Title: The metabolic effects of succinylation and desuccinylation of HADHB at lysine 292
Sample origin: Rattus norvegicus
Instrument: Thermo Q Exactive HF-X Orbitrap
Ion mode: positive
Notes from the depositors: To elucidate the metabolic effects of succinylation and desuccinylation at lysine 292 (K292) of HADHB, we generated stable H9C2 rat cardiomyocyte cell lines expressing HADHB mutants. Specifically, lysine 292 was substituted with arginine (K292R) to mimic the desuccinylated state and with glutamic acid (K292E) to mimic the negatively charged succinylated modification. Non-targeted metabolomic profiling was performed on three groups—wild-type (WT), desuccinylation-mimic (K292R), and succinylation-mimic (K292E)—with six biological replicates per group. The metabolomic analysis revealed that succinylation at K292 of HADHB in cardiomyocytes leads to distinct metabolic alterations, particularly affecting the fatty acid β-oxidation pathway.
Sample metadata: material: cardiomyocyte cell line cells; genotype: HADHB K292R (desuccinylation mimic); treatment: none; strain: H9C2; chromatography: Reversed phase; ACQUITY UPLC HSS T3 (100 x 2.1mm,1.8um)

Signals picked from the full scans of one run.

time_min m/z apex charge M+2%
6.98 121.0985 1.1e7 - -
6.99 440.3598 2.2e9 1 5
6.99 396.3315 8.9e8 1 3
6.99 352.3068 4.9e7 1 -
6.99 110.0869 2.2e7 - -
6.99 283.1750 1.4e7 - -
6.99 110.0917 1.3e7 - -
6.99 239.1489 1.1e7 - -
7.01 512.4200 1.3e7 1 -
7.02 462.2914 1.5e7 - -
7.03 468.3917 2.3e7 1 -
7.03 464.3150 1.6e7 1 -
7.04 401.2860 9.8e7 1 -
7.04 424.3619 1.4e7 1 -
7.04 149.0230 1.0e7 - -
7.06 279.1588 2.1e7 1 -
7.08 338.3406 6.2e7 1 3
7.08 670.5447 5.1e7 1 10
7.08 105.1108 2.0e7 - -
7.09 734.5618 1.4e7 - -
7.11 351.3221 1.5e7 1 -
7.12 124.0868 3.4e7 - -
7.13 104.1075 3.3e8 - -
7.13 806.5765 2.8e7 - -
7.13 146.1172 2.5e7 1 -
7.14 718.5321 9.1e7 1 10
7.14 762.5537 4.4e7 1 14
7.16 674.5048 1.5e8 1 10
7.17 630.4764 2.3e8 1 8
7.17 635.4321 1.8e7 - -
7.18 586.4532 2.7e8 1 7
7.18 542.4231 1.7e8 1 5
7.18 591.4071 2.3e7 1 -
7.18 547.3783 2.0e7 1 -
7.18 607.3806 1.2e7 1 -
7.19 498.4013 5.2e7 1 6
7.19 454.3752 2.1e7 1 -
7.19 634.4544 1.1e7 - -
7.19 322.2952 1.1e7 1 -
7.23 485.2886 1.3e7 1 -
7.29 124.0869 1.7e7 - -
7.32 820.6018 3.4e7 1 15
7.32 864.6294 1.5e7 1 19
7.33 776.5677 5.8e7 1 12
7.33 816.6422 1.2e7 1 13
7.34 732.5458 1.4e8 1 11
7.34 737.4976 1.1e7 1 -
7.36 688.5224 1.7e8 1 9
7.36 693.4748 1.9e7 1 -
7.36 709.4487 1.1e7 1 14
7.37 644.4966 2.1e8 1 9
7.37 649.4518 2.5e7 - -
7.37 665.4202 1.3e7 1 18
7.38 600.4665 1.9e8 1 8
7.39 621.3982 1.7e7 1 14
7.41 556.4405 2.2e8 1 7
7.41 605.4250 2.7e7 1 8
7.41 533.3433 2.0e7 1 12
7.41 577.3738 1.8e7 1 14
7.42 512.4148 2.3e8 1 6
7.42 468.3903 1.4e8 1 5
7.42 517.3690 6.4e7 1 5
7.42 561.3979 4.9e7 1 6
7.42 451.3647 1.5e7 1 6
7.42 495.3872 1.3e7 1 -
7.43 473.3427 5.6e7 1 4
7.43 424.3618 3.2e7 1 4
7.43 429.3176 1.6e7 1 5
7.43 489.3167 1.2e7 1 11
7.48 732.5557 2.3e7 - -
7.50 772.6100 1.2e7 1 12
7.52 834.6195 3.3e7 1 13
7.52 878.6345 1.5e7 1 16
7.53 790.5883 5.7e7 1 12
7.55 746.5673 7.9e7 1 10
7.55 751.5179 1.4e7 1 -
7.56 702.5318 1.1e8 1 -
7.56 707.4936 1.7e7 1 -
7.57 658.5092 7.9e7 1 9
7.57 663.4622 1.6e7 1 -
7.58 614.4810 3.0e7 1 8
7.58 570.4593 1.3e7 1 -
7.58 526.4301 1.3e7 1 -
7.61 728.5917 1.4e7 1 -
7.63 733.5467 1.4e7 1 11
7.76 892.6525 1.5e7 1 16
7.77 848.6279 2.7e7 1 15
7.78 804.6002 4.2e7 1 -
7.80 760.5788 5.6e7 1 12
7.80 765.5340 1.3e7 1 -
7.81 716.5506 4.5e7 1 10
7.81 721.5074 1.3e7 1 -
7.83 672.5244 1.8e7 1 10
8.04 906.6729 1.7e7 1 18
8.06 862.6398 2.5e7 1 15
8.07 818.6233 3.6e7 1 12
8.07 823.5739 1.3e7 1 -
8.10 774.5956 3.6e7 1 11
8.10 779.5484 1.5e7 1 13
8.11 730.5710 1.5e7 1 -
8.21 124.0868 1.2e7 1 -
8.42 876.6657 1.1e7 1 15
8.44 832.6308 1.2e7 1 -
8.61 124.0868 3.0e7 - -
8.66 124.0868 8.1e7 1 -
8.66 83.0610 1.1e7 1 -
8.74 104.9928 3.7e8 - -
8.74 199.0013 3.6e8 - -
8.74 200.9960 1.4e8 - -
8.74 118.0865 1.3e8 - -
8.74 754.5350 1.2e8 1 -
8.74 105.0425 1.0e8 - -
8.74 140.0678 9.1e7 - -
8.74 780.5542 7.2e7 1 -
8.74 413.2659 6.9e7 1 -
8.74 120.1019 6.0e7 - -
8.74 804.5503 4.0e7 - -
8.74 806.5642 3.4e7 - -
8.74 727.5692 3.3e7 - -
8.74 728.5170 3.3e7 - -
8.74 770.5022 2.3e7 - -
8.74 144.9823 2.0e7 - -
8.74 429.2405 1.7e7 - -
8.74 102.0919 1.5e7 - -
8.74 240.0280 1.3e7 - -
8.74 741.5213 1.2e7 - -
8.76 703.5724 1.0e8 1 -
8.76 732.5558 6.9e7 1 11
8.76 758.5684 4.3e7 1 13
8.76 782.5722 3.0e7 1 -
8.76 705.5897 2.8e7 1 -
8.76 237.9780 2.3e7 - -
8.76 222.0055 2.2e7 - -
8.76 808.5844 2.0e7 1 16
8.76 706.5344 1.9e7 1 -
8.76 784.5867 1.7e7 1 -
8.76 730.5359 1.3e7 1 -
8.77 102.0345 5.6e8 - -
8.77 131.5338 2.8e8 1 5
8.77 111.5188 2.7e8 1 2
8.77 181.0280 2.0e8 - -
8.77 89.5071 1.7e8 - -
8.77 94.0457 1.6e8 - -
8.77 122.5473 1.4e8 - -
8.77 132.5314 1.2e8 - -
8.77 139.9878 7.9e7 1 32
8.77 81.5212 7.8e7 - -
8.77 139.0177 6.2e7 1 -
8.77 199.9986 5.7e7 - -
8.77 102.5359 4.4e7 - -
8.77 196.0040 3.8e7 - -
8.77 90.5266 3.7e7 - -
8.77 181.0153 3.0e7 - -
8.77 222.0553 2.9e7 - -
8.77 91.0064 2.9e7 - -
8.77 482.3234 2.5e7 1 -
8.77 132.0356 2.4e7 - -
8.77 140.0018 2.4e7 - -
8.77 95.0445 2.4e7 - -
8.77 100.0116 2.4e7 - -
8.77 750.5471 2.2e7 1 -
8.77 524.3717 2.1e7 1 -
8.77 748.5301 2.1e7 1 -
8.77 94.5464 2.0e7 - -
8.77 123.0490 1.7e7 - -
8.77 82.5378 1.6e7 - -
8.77 123.0410 1.5e7 - -
8.77 391.2851 1.5e7 - -
8.77 133.0330 1.4e7 - -
8.77 99.5126 1.4e7 - -
8.77 238.0275 1.3e7 - -
8.77 104.0306 1.2e7 - -
8.77 183.0103 1.1e7 - -
8.78 110.0205 1.4e9 - -
8.78 111.0203 1.0e9 - -
8.78 112.0183 3.8e8 - -
8.78 109.5222 1.5e8 - -
8.78 110.5218 1.1e8 - -
8.78 109.0227 8.1e7 1 4
8.78 90.5074 6.2e7 - -
8.78 113.0171 5.9e7 - -
8.78 156.9907 5.6e7 - -
8.78 403.3605 4.8e7 1 4
8.78 400.7647 2.6e7 - -
8.78 91.5051 2.4e7 - -
8.78 120.0257 2.3e7 - -
8.78 130.5331 2.2e7 - -
8.78 158.9864 2.0e7 - -
8.78 724.5245 2.0e7 - -
8.78 114.0171 2.0e7 - -
8.78 89.0087 2.0e7 - -
8.78 97.9919 1.6e7 - -
8.78 153.9930 1.5e7 - -
8.78 98.0140 1.3e7 - -
8.78 401.7653 1.2e7 2 -
8.79 399.7631 2.5e7 2 -
8.83 369.3522 1.1e7 1 -
8.86 83.0610 1.5e8 - -
8.86 151.0052 2.0e7 2 -
8.97 83.0611 1.2e8 - -
